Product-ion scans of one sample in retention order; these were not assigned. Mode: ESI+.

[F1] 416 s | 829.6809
829.681/1000; 184.073/299; 465.351/54; 811.672/24

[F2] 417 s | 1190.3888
808.588/1000; 1190.380/950; 786.604/909; 787.599/202; 749.509/141; 184.072/96; 625.524/54; 809.598/38
810.598/27; 1129.795/13; 810.573/11; 809.565/11; 783.573/11; 765.477/11; 185.084/10

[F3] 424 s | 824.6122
824.616/1000; 184.074/192; 765.483/141; 162.958/14; 821.973/12; 813.623/11; 603.532/8; 742.585/8
821.998/7; 765.552/7; 808.610/5; 743.277/5

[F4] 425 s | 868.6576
810.602/1000; 868.664/107; 184.074/106; 808.484/44; 808.514/36; 809.538/24; 808.576/22; 584.330/19
809.552/15

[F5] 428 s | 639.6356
639.640/1000; 88.115/213; 552.528/151; 264.269/88; 534.516/79; 534.540/56

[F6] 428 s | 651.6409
534.524/1000; 264.268/322; 552.532/281; 651.639/200; 516.521/88; 282.286/63; 516.498/50; 252.270/37
334.244/27; 100.113/15

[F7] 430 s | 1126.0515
574.516/1000; 574.481/40; 573.527/32; 574.566/16

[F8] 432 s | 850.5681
850.572/1000; 763.600/224; 791.499/186; 790.504/139; 790.524/139; 184.076/99; 762.613/88; 791.530/79
763.630/39

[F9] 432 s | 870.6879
812.614/1000; 184.074/141

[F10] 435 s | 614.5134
614.511/1000; 563.339/237; 100.114/89; 281.006/74

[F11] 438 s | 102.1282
102.131/1000; 60.048/245; 60.085/115

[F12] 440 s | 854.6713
796.619/1000; 854.672/226; 184.073/139; 794.615/18; 824.603/15

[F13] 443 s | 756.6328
615.564/1000; 738.615/636; 576.575/619; 184.074/490; 738.646/270; 236.236/268; 594.589/194; 697.515/189
558.557/113; 236.248/79; 254.247/76; 394.313/71; 756.623/71; 615.536/59; 614.563/59; 393.294/47
338.284/44; 738.584/32

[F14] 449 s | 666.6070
666.613/1000; 100.115/361; 219.179/157

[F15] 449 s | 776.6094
184.074/1000; 185.075/177; 186.079/175; 733.516/174; 716.461/147; 635.530/62; 591.359/45; 164.005/39
445.210/39; 385.290/36; 125.011/34; 100.114/24

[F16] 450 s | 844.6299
844.622/1000; 786.603/598; 785.543/174; 184.074/92; 664.626/62; 784.584/27; 639.569/27; 682.646/24
682.630/22; 661.561/22; 786.659/18; 661.543/12; 833.667/11; 785.501/7; 661.576/6

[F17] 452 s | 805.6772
805.670/1000; 184.074/176; 143.155/134; 622.488/114; 414.269/90; 746.604/76; 413.265/65; 415.274/51
796.654/40; 800.675/32; 598.597/29; 746.498/28; 747.576/19; 747.628/19; 664.574/18; 388.288/17
478.319/12; 776.109/12

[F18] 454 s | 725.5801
665.465/1000; 666.482/870; 725.573/635; 335.124/525; 542.488/314; 609.398/125; 553.335/119; 413.256/103
335.144/93; 542.525/78; 59.063/78; 552.325/40

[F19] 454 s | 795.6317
795.631/1000; 736.558/215; 612.568/109; 184.074/17; 132.140/11

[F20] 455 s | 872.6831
814.632/1000; 184.072/167; 813.600/41; 814.708/12; 813.539/12

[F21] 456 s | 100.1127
83.087/1000; 100.114/896; 55.058/736; 58.069/23

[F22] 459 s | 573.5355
573.536/1000; 500.448/190; 500.474/45

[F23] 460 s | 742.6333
742.640/1000; 100.113/465; 184.070/463; 184.078/214; 337.276/179

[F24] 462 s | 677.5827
677.587/1000; 579.523/138; 59.063/73; 579.557/46

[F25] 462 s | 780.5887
780.586/1000; 389.304/303; 392.294/188; 597.493/165; 639.577/141; 361.272/96; 184.073/90; 721.474/82
420.323/81; 721.507/61; 721.457/41; 575.488/24; 762.581/14

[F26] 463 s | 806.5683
806.574/1000; 184.072/127; 748.614/102; 747.479/34; 386.275/25; 665.588/21; 385.288/16; 623.481/10

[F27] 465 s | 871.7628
813.682/1000; 184.073/168; 813.598/12

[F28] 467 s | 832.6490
832.652/1000; 774.623/155; 691.608/121; 774.648/104; 773.516/72; 184.077/61; 649.499/49; 773.541/37
792.540/24; 649.526/16; 86.101/11

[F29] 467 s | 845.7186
787.668/1000; 184.073/206; 845.718/198; 787.604/138; 758.578/15; 786.546/13

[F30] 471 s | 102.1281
102.131/1000; 60.048/143; 60.084/140; 58.066/21; 57.890/9

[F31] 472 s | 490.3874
490.387/1000; 100.114/299; 391.290/120; 83.086/37; 149.014/25

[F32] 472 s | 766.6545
766.654/1000; 264.268/143; 184.077/106; 581.540/32; 580.511/21; 236.234/21; 252.266/14; 250.252/14
86.098/12

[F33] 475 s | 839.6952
839.690/1000; 184.072/213; 780.555/56; 780.579/32; 656.578/26; 449.355/22; 779.606/18; 656.626/17
655.623/16; 780.625/12; 779.638/12; 185.071/9; 836.986/7; 780.602/6; 634.640/6; 612.595/6
836.943/5; 125.001/5

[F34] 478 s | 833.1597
833.159/1000; 774.640/102; 803.606/99; 631.609/92; 630.614/79; 184.074/74; 691.615/69; 635.605/53
613.620/52; 803.648/50; 773.517/29; 649.541/27

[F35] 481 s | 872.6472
872.653/1000; 813.570/206; 689.574/115; 814.694/44; 813.617/20; 184.071/16; 814.633/10

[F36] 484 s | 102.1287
102.131/1000; 60.084/179; 60.048/117; 58.071/21

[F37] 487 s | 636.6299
636.627/1000; 601.520/893; 618.634/704; 618.617/317; 264.260/276; 264.280/230; 337.270/208; 282.280/48

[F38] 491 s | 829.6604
811.685/1000; 631.615/344; 649.627/274; 184.073/248; 769.509/115; 264.268/77; 633.632/73; 810.671/71
821.648/57; 667.642/56; 823.650/52; 265.267/42; 630.597/39; 810.687/38; 632.633/31; 619.612/31
631.646/27; 185.076/24

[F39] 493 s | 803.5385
413.266/1000; 184.074/660; 803.546/344; 185.079/142; 785.661/37; 186.078/36

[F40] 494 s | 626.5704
591.533/1000; 626.570/231; 327.296/157; 339.286/109; 609.538/66; 591.502/28; 353.315/22; 341.305/22

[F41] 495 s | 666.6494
631.566/1000; 311.300/382; 648.630/134; 369.338/101; 341.296/97; 369.309/67; 59.064/27; 219.172/26

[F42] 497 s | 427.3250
427.328/1000; 418.335/369; 406.339/104; 418.315/92; 264.271/84; 162.953/49; 262.990/42; 100.109/39

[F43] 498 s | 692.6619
692.660/1000; 657.577/37; 59.063/27; 369.358/24; 291.257/12; 59.072/11

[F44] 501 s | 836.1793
836.174/1000; 776.597/486; 652.601/416; 834.671/362; 654.619/186; 655.618/99; 778.596/97; 806.133/75
614.616/75; 615.636/65; 694.613/60; 392.384/47; 833.008/44

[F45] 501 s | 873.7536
815.699/1000; 184.073/209; 873.755/144; 786.597/108; 814.585/77; 786.616/48; 689.590/22; 814.546/17
797.670/13; 815.626/10; 813.117/10

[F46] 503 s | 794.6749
794.681/1000; 184.071/205; 132.140/81; 264.263/66; 653.543/46; 616.654/45; 614.605/45; 314.280/32
735.483/24; 86.098/13

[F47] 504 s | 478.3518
88.113/1000; 88.080/47

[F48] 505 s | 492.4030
492.404/1000; 102.129/502; 307.109/234; 457.176/143; 475.298/109; 411.088/102; 419.242/51; 100.114/33
363.171/32

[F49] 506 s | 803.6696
413.268/1000; 803.680/917; 184.074/129; 743.576/40; 743.512/31; 301.142/23; 786.624/22; 578.519/18
185.081/16; 743.485/11; 743.474/10

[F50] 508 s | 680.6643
680.666/1000; 663.453/763; 551.327/300; 383.316/245; 407.319/224; 607.393/224; 381.302/203; 575.505/170
495.273/153; 519.452/93; 59.063/69; 369.356/69; 663.501/65; 603.551/62; 463.375/54; 439.192/52
439.214/49; 663.560/43

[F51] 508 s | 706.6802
706.685/1000; 59.063/56; 605.603/51; 489.398/34; 184.074/28

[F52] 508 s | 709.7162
709.719/1000; 604.605/270; 88.116/160; 622.609/113; 163.149/25

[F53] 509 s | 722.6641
369.353/1000; 605.613/156; 687.567/156; 301.217/85; 604.604/78; 319.224/77; 623.620/73; 100.114/52
704.604/45; 287.273/45; 161.135/43; 243.214/40; 607.572/39; 147.114/34; 259.235/34; 175.150/28
273.264/28; 215.181/28

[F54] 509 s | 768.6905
768.688/1000; 88.112/175; 310.314/150; 184.075/118; 282.282/9

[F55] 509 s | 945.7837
945.787/1000; 59.064/37

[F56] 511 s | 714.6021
714.599/1000; 369.353/899; 147.117/74; 654.306/59; 135.118/40; 259.238/37; 299.275/27; 287.278/26
95.094/15; 243.205/12

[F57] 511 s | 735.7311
735.734/1000; 88.114/307; 630.628/177; 648.614/161; 618.610/144; 262.253/91; 630.603/71; 184.067/56
59.063/43; 282.279/31; 612.602/26; 264.267/26; 184.078/18; 636.628/13; 630.663/13; 618.641/13
339.281/10

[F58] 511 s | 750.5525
750.557/1000; 88.112/101; 310.303/30

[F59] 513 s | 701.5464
701.547/1000; 370.341/94; 333.192/45; 184.070/33

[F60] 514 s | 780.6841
780.685/1000; 721.478/291; 597.481/275; 745.625/134; 575.502/110; 100.114/95; 184.077/87; 146.986/59
577.505/59; 369.347/47; 778.061/34; 575.475/29; 59.065/24; 577.538/22

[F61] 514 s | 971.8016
971.801/1000; 911.596/81; 867.656/27; 615.418/23; 59.062/22; 936.712/21; 936.736/7

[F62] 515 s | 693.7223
693.720/1000; 658.589/682; 88.115/357; 648.627/238; 630.602/183; 606.637/151; 396.363/140; 554.491/110
395.374/93; 676.536/91; 676.585/91; 658.555/90; 620.536/58; 606.431/58; 579.538/56; 396.343/47
369.341/45; 337.273/43

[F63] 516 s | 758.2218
758.221/1000; 281.054/142; 503.103/106; 341.018/80; 429.088/76; 355.070/60; 184.071/41; 147.070/40
221.082/37; 415.030/35; 415.047/30; 326.967/28; 207.031/24; 475.001/14; 295.099/13; 266.987/8
295.113/6; 324.990/6

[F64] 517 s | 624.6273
624.625/1000; 606.614/724; 340.360/186; 588.618/115; 284.299/58; 256.251/40; 606.654/31; 368.390/24

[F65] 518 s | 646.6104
646.607/1000; 629.612/38

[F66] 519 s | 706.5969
706.598/1000; 411.348/197; 385.347/164; 338.236/62; 184.067/55; 671.567/53; 367.332/52; 573.485/49
409.335/41; 409.350/41; 433.337/28; 689.602/18

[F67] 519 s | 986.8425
901.672/1000; 842.598/569; 901.707/441; 942.654/361; 100.112/235; 102.126/188; 83.084/107

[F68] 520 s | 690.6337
690.636/1000; 89.064/14

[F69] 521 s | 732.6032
435.353/1000; 435.327/923; 184.076/793; 437.376/617; 599.487/361; 599.507/361; 503.306/331; 339.293/272
715.584/197; 437.351/154

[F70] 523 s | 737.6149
737.619/1000; 702.572/69; 59.064/49; 579.532/34

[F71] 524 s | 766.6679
766.668/1000; 88.113/138; 184.073/17; 707.480/13; 764.214/10; 581.522/9; 581.547/8; 577.531/6
749.498/6; 733.589/6; 102.129/6

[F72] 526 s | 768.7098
88.114/1000; 495.402/284; 627.532/223; 467.369/201; 184.073/169; 579.540/163; 282.277/156; 579.510/130
89.116/116; 341.298/93; 495.424/90; 750.631/64; 310.308/61; 88.077/58; 389.289/57; 750.671/48
702.535/46; 361.281/44

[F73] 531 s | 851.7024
851.695/1000; 791.541/108; 792.637/43; 595.486/32; 184.073/31; 672.618/26; 668.619/25; 575.496/24
547.483/23; 261.226/21; 792.494/18; 792.612/18; 747.521/18; 595.515/16; 764.609/15; 668.639/8

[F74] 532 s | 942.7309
942.727/1000; 882.587/7

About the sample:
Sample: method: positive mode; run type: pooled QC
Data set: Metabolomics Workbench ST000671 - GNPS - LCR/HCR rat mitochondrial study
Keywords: Metabolomics Workbench, ST000671, MS analysis
Accession: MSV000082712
